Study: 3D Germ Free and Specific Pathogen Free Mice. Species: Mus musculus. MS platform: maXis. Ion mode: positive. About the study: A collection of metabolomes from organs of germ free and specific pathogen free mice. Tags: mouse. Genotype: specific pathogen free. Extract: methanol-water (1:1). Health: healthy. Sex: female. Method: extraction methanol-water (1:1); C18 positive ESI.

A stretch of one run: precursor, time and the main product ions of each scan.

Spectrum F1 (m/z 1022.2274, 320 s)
strong (>30%): 391.282 817.581 373.274
medium (5-30%): 392.288 818.587 374.276 355.265 820.581 818.695 393.289 675.365 392.378 611.310 691.896 383.958 208.871 816.240 819.581 159.015 357.282 413.218 353.252 760.277 1020.479 588.940 555.253 610.195 641.009 658.000 86.100 394.658 566.765 585.328 611.276 619.081 356.262

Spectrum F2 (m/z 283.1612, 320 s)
strong (>30%): 224.126 206.113 233.128 215.122
medium (5-30%): 121.105 196.098 197.110 109.109 275.132 242.150 147.123 235.098 269.105 81.077 215.151 163.084 201.124 169.098 190.096 145.102 186.114 178.095 143.054 191.115 237.072 144.061 167.075 218.126 179.087 133.126 162.087 164.078 198.091 203.109 106.073

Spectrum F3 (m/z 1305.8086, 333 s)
strong (>30%): 897.522 898.526 840.567 839.564 899.525 489.232
medium (5-30%): 900.531 490.235 893.561 840.671 899.634 841.589 431.270 895.503 491.235 898.595 728.407 862.542 896.539 488.177 484.363 841.574 204.089 893.721 1170.199 834.624 519.777 775.010 492.923 944.631 114.067 901.913 433.375 485.322 367.130 902.916

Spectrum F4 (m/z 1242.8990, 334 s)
strong (>30%): 817.580 426.321 834.606 818.583 427.325
medium (5-30%): 819.589 835.611 839.562 373.276 431.279 428.326 355.263 800.583 836.612 391.281 374.275
weak (<5%): 373.333 840.568 429.321 371.665 822.373 855.541 818.685 837.508 426.234 252.758 736.402 662.598 799.569 820.585 837.677 666.534 356.268 357.271 376.343 835.777

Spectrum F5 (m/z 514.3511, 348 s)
strong (>30%): 514.353 512.329
medium (5-30%): 338.202 496.354 140.077 228.108 115.035 484.352 243.056 347.254 403.913 121.106 164.083 218.150 444.331 171.126 211.112 119.088 224.133 251.177 180.113 273.185 290.360 215.157 137.140 358.245 467.259 166.090 495.261 495.331 228.974 484.232 133.115 201.171 265.120 129.107

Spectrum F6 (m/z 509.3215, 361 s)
strong (>30%): 509.323
medium (5-30%): 376.016 149.142 63.051 95.090 465.257 429.313 54.063 364.302 275.163 205.161 317.215 243.174 199.105 231.208 349.083 374.298 68.094 114.093 281.143 383.064 469.337 145.106 183.119 241.167 236.146 268.142 429.210 391.246 261.144 129.077 147.117 293.161 450.278 118.087 119.098

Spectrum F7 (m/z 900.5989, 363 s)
strong (>30%): 413.267
medium (5-30%): 414.273 509.289 415.274 431.273 509.360 820.097 717.909 509.429 580.204 413.314 393.287 771.441 355.261 203.188 812.101 402.225 443.285 388.150 298.821 261.051 317.066 192.031 227.179 852.146 207.065 513.325 127.096 244.783 216.059 799.439 229.158 713.129 825.405 403.218 417.273

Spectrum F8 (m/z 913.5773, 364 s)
strong (>30%): 413.265 414.264 438.201 431.286
medium (5-30%): 437.192 391.282 522.386 824.543 821.508 414.193 103.067 523.077 185.128 87.062 427.252 856.482 383.243 431.111 458.190 233.095 460.098 555.287 344.201 277.168 304.109 878.487 201.124 487.198 392.281 415.252 426.049 471.669 505.229 524.304 819.507 327.101

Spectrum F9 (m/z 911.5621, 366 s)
strong (>30%): 437.194
medium (5-30%): 438.197 439.200 361.851 284.989
weak (<5%): 159.093 538.288 393.766 140.074 876.938 565.663 713.372 508.199 511.013 323.172 437.262 499.327 909.487 84.047 129.107 578.256 749.949 436.115 262.163 136.078 517.350 237.112 441.302 637.215 350.942 791.880 273.283 440.197 490.294 661.247 748.131

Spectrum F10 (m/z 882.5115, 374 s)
strong (>30%): 468.306 437.194 490.282
medium (5-30%): 438.193 469.310 104.113 471.242 91.871 447.361 347.202 468.402 431.274 372.811 173.095 437.246 487.268 152.808 450.299 233.150 410.999 438.243 448.257 318.012 398.252 485.808 543.119 654.360 491.324 177.818 413.261 550.244 622.261 167.011 435.758 451.808 463.263

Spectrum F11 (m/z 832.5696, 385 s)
strong (>30%): 440.277 299.258 422.265
medium (5-30%): 441.280 423.273 300.261 216.064 379.223
weak (<5%): 442.280 438.364 437.194 439.353 438.192 380.227 268.264 423.320

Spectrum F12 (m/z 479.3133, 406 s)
strong (>30%): 433.233 479.308 195.004
medium (5-30%): 308.301 434.244 120.972 313.273 303.232 178.030 309.307 184.075 315.274 316.083 273.185 104.113 133.106 164.014 283.237 364.264 169.101 373.845 257.980 292.940 350.083 125.002 231.142 268.214 314.281 411.333 458.228 121.106 416.223 275.107 415.221 126.058 136.073

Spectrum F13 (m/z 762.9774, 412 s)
strong (>30%): 518.320 519.328 104.111
medium (5-30%): 184.079 459.247 534.284 520.344 515.823 596.267 435.302 518.043 214.222 293.213 428.189 529.845 544.366 682.444 726.376 145.053 177.898 299.141 518.381 291.197 141.071 458.296 633.258 140.070 268.259 289.142 739.352 341.155 523.650 383.215 368.155 374.237 182.098

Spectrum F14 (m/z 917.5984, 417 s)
strong (>30%): 480.310 482.362 438.297 339.288 481.310
medium (5-30%): 462.298 460.280 482.263 483.363 544.336 104.110 439.296 440.301 483.259 340.293 463.303 420.281 266.283 496.331 484.363 339.345 522.340 633.257 216.064 481.986 155.007 285.318 284.298 438.379 419.246 420.311 421.282 660.337 183.151 255.277 421.237

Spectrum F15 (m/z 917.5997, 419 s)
strong (>30%): 482.358 480.345 480.307 544.333 438.296
medium (5-30%): 483.363 481.320 481.349 339.289 462.301 545.339 420.295 284.298 439.299 460.281 482.292 522.352 463.194 505.403 361.193 394.188 308.296 419.175 427.338 687.292 216.056 417.249 519.274 104.111 527.245 651.399 791.472 445.262 505.346 481.984 217.153

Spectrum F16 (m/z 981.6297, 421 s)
strong (>30%): 544.336 502.327 545.338
medium (5-30%): 485.263 503.334 546.342 504.347 496.341 522.363 485.314 560.306 526.238 480.344 519.338 848.477 555.573 536.262 486.267 104.114 321.196 491.297 166.068 393.869 520.834 387.164 519.302 539.245 542.096 544.450 375.196 928.398 566.511 656.346 847.464 368.346 529.246

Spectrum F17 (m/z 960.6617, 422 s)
strong (>30%): 480.344 502.327 522.353 503.329 504.340
medium (5-30%): 544.339 481.350 523.357 443.256 104.112 482.372 505.343 503.264 498.571 649.513 184.077 479.343 522.586 497.346 604.122 423.337 529.164 317.728 499.183 507.270 508.269 569.286 173.142 906.618 350.138 444.253 486.308 534.233 206.925 384.851 489.293

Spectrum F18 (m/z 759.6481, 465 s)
strong (>30%): 441.371 301.142 423.360 299.255 424.365 207.171 191.181 184.071 281.250 221.189 135.122 283.265
medium (5-30%): 442.373 109.107 217.194 215.178 147.122 163.154 175.147 193.161 189.164 203.179 247.208 265.255 301.254 321.233 219.175 302.147 233.191 217.159 417.306 229.200 180.196 224.157 261.218 104.111

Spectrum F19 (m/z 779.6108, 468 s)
strong (>30%): 321.240
medium (5-30%): 323.253 322.243 319.220 319.189 480.325 318.217 164.933 481.365 441.385 140.075 319.310 322.079 479.308 276.238 323.151 143.094 438.321 174.132 335.250 321.201 190.096 433.296 149.922 392.934 261.963 290.278 196.823 293.202 463.194 376.304 482.358 413.747 488.348 771.842 324.254

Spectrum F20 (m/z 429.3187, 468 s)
strong (>30%): 429.316 165.094
medium (5-30%): 324.326 325.329 273.306 67.019 207.202 109.108 311.115 201.161 409.239 186.081 311.294 121.107 259.243 313.261 375.102 339.280 173.134 315.178 177.098 123.052 138.051 167.103 179.110 325.094 139.034 390.675 369.231 95.100 98.990 169.049 214.117 120.095 333.270 293.130

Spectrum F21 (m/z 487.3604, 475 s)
strong (>30%): 487.360
medium (5-30%): 419.179 111.048 427.224 119.085 351.184 435.285 320.979 134.970 260.124 97.104 152.086 325.191 220.104 484.381 485.340 217.197 197.119 249.156 285.147 163.074 164.927 133.103 171.066 297.246 128.063 199.091 461.241 429.280 472.347 189.128 235.215 351.225 311.144 337.201 485.475

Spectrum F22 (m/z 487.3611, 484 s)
strong (>30%): 487.361 197.082
medium (5-30%): 215.181 244.217 350.243 164.938 225.045 219.176 272.164 237.186 136.947 371.266 87.051 224.139 367.206 428.284 95.090 333.245 347.328 109.069 133.103 288.838 251.073 265.182 413.101 438.347 452.117 162.022 161.145 339.303 377.265 256.126 301.166 271.204 423.803 214.184

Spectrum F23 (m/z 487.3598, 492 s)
strong (>30%): 487.361
medium (5-30%): 227.023 107.089 121.071 460.306 485.488 180.124 241.176 185.101 313.051 383.854 191.016 192.039 311.253 372.297 339.285 345.131 223.173 281.087 155.141 315.239 371.176 177.000 271.207 307.257 304.771 380.694 450.149 260.063 397.261 293.226 387.195 474.302 485.445 357.234 485.405

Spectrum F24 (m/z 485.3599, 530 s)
strong (>30%): 485.360
medium (5-30%): 162.027 483.340 111.083 277.190 330.807 181.160 222.117 301.152 473.830 246.895 135.117 193.170 215.177 149.101 393.167 145.178 144.953 167.106 181.120 383.242 117.076 135.085 369.243 194.174 442.071 171.178 287.148 357.185 409.308 161.134 209.072 232.958 251.193 470.461 427.360

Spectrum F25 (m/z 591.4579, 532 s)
strong (>30%): 591.457 293.206
medium (5-30%): 321.236 388.325 589.307 314.159 88.870 125.093 148.114 179.108 184.074 164.934 284.033 294.210 140.067 245.233 489.790 317.211 310.313 478.249 191.084 241.209 375.298 531.337 471.254 471.319 243.168 322.245 509.136 584.366 199.818 374.236 485.387 152.143 211.089 307.107

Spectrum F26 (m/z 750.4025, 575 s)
strong (>30%): 709.379 710.382 711.381 712.373 747.527
medium (5-30%): 361.267 98.078 123.030 537.402 358.986 329.156 284.818 328.248 165.098 439.283 135.145 324.184 371.170 538.385 239.887 514.609 640.923 710.730 387.268 393.249 685.375 461.360 117.104 562.956 613.356 711.488 133.089 473.228 713.313 397.300 709.512

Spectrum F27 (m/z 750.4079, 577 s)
strong (>30%): 709.376 711.376 710.379
medium (5-30%): 537.391 184.075 712.384 747.531 746.561 529.296 553.378 712.441 503.179 193.120 171.108 162.909 447.239 239.035 461.360 440.230 441.306 532.186 284.158 452.996 574.457 705.447 707.994 748.547 227.122 217.185 418.191 427.321 748.398 309.141 248.159 713.361 389.270

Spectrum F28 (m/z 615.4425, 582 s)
strong (>30%): 615.446
medium (5-30%): 178.129 296.085 135.085 613.354 225.009 291.164 459.263 155.084 83.091 439.301 284.269 191.181 282.118 309.163 366.118 113.066 319.186 581.483 224.905 261.196 613.414 319.236 187.121 291.191 293.206 610.142 317.208 321.207 327.141 329.283 363.309 249.250 297.126 277.102 374.195

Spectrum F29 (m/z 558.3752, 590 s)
strong (>30%): 254.139 388.249 500.369 236.134 190.124 448.265 558.382 208.138 501.372 255.141 305.170
medium (5-30%): 449.273 385.229 334.118 499.352 330.171 121.067 498.350 188.104 88.053 252.128 156.091 306.174 197.811 369.418 415.314 95.092 106.075 197.088 221.131 502.386 435.148 459.858 336.139 97.059 118.089

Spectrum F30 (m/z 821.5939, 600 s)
strong (>30%): 821.596
medium (5-30%): 133.093 537.391 593.241 224.026 595.262 415.103 680.414 186.132 485.212 200.862 177.111 185.082 117.089 269.076 198.178 399.192 819.987 245.078 478.436 513.099 533.291 687.609 291.214 184.077 211.204 431.250 251.117 250.160 432.336 175.135 429.287 431.304 253.314 413.210 416.124

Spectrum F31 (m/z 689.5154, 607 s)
strong (>30%): 689.518
medium (5-30%): 632.447 339.156 267.001 181.168 685.442 190.906 686.432 189.117 383.277 295.091 602.521 117.091 160.951 265.172 267.117 633.440 190.851 444.138 475.324 327.230 291.211 405.222 252.092 263.020 375.241 350.946 686.359 467.254 199.102 182.868 296.783 319.264 391.281 275.149 458.283

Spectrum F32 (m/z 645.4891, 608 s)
strong (>30%): 645.491
medium (5-30%): 127.044 642.898 225.862 235.134 259.124 133.096 254.147 190.903 345.221 163.018 333.292 571.065 309.159 265.845 287.222 478.388 242.044 349.211 118.963 279.154 299.144 354.200 383.970 353.198 356.385 524.500 315.694 350.105 385.303 562.995 308.240 441.280 256.202 527.249 344.083

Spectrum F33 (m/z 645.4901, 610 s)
strong (>30%): 645.494
medium (5-30%): 345.246 475.246 288.963 480.290 291.112 472.287 394.224 194.008 508.231 643.551 125.078 583.512 387.285 133.092 388.192 235.133 309.187 355.245 591.390 144.023 233.153 568.783 178.104 519.374 642.470 524.191 303.190 327.194 380.395 332.998 442.305 267.121 351.177 282.064 592.366

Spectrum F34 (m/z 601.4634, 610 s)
strong (>30%): 601.467
medium (5-30%): 203.151 599.507 117.093 90.983 347.214 193.129 266.186 408.094 101.121 366.300 109.069 297.181 308.090 467.310 221.007 205.025 523.209 349.235 89.064 265.178 435.341 230.779 342.058 375.326 80.953 233.210 582.475 128.106 292.229 559.355 118.093 440.338 470.362 559.411 567.220

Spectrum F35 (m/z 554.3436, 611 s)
strong (>30%): 554.344 172.081 310.257 409.324 355.278 317.096 156.087 410.331
medium (5-30%): 146.032 216.057 311.258 357.273 551.626 174.073 182.064 173.087 158.094 454.301 508.347 356.288 272.239 187.110 154.071 173.108 229.058 273.168 321.217 138.096 157.089 118.037 163.102 221.013 226.164 386.233 127.062 254.083

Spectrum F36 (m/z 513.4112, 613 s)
strong (>30%): 513.410
medium (5-30%): 283.258 511.395 345.153 135.124
weak (<5%): 90.981 467.366 411.087 121.067 510.447 290.201 456.060 155.017 180.105 305.184 445.337 224.103 230.100 235.099 303.107 339.137 123.045 239.127 249.152 335.221 418.370 193.012 334.090 299.144 343.224 405.260 438.446 511.354 418.813 291.180 320.256

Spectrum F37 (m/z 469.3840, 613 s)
strong (>30%): 469.385
medium (5-30%): 425.290 427.342 348.322 184.174 401.021 169.016 211.146 204.777 319.236 80.955 178.091 306.348 389.392 151.151 329.084 278.821 301.051 376.651 297.136 422.298 295.207 399.470 307.163 426.319 467.258 161.135 184.061 359.141 367.339 273.105 109.104 225.050 376.300 95.093 170.964

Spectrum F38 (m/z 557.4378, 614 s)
strong (>30%): 557.441
medium (5-30%): 311.261 172.081 554.335 555.343 118.089 470.392 355.283 487.527 163.129 314.237 125.025 165.131 251.118 310.252 420.968 132.108 312.274 297.158 97.114 318.102 305.177 362.324 327.212 404.692 293.022 365.224 224.145 258.926 289.166 237.115 286.804 402.105 107.976 317.110 387.148

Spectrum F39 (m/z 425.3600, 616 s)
strong (>30%): 425.360
medium (5-30%): 174.103 251.234 317.328 196.191 399.721 179.154 135.115 423.132 138.077 209.127 237.121 245.230 255.093 258.054 272.265 351.177 177.161 263.198 357.271 322.162 386.186 164.932 314.068 423.341 127.113 263.127 317.264 343.210 181.083 193.121 319.303 375.364 405.368 411.168 175.109

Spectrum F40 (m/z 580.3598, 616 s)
strong (>30%): 580.358 336.274 317.096 435.339 381.294
medium (5-30%): 436.340 154.075 536.374 382.299 492.532 537.379 118.037 187.151 188.060 282.318 127.057 133.032 140.110 243.083 254.293 237.155 157.093 188.150 242.291 257.090 277.191 136.087 242.852 445.429 209.081 406.385 121.106 538.380 216.046 317.197 155.089
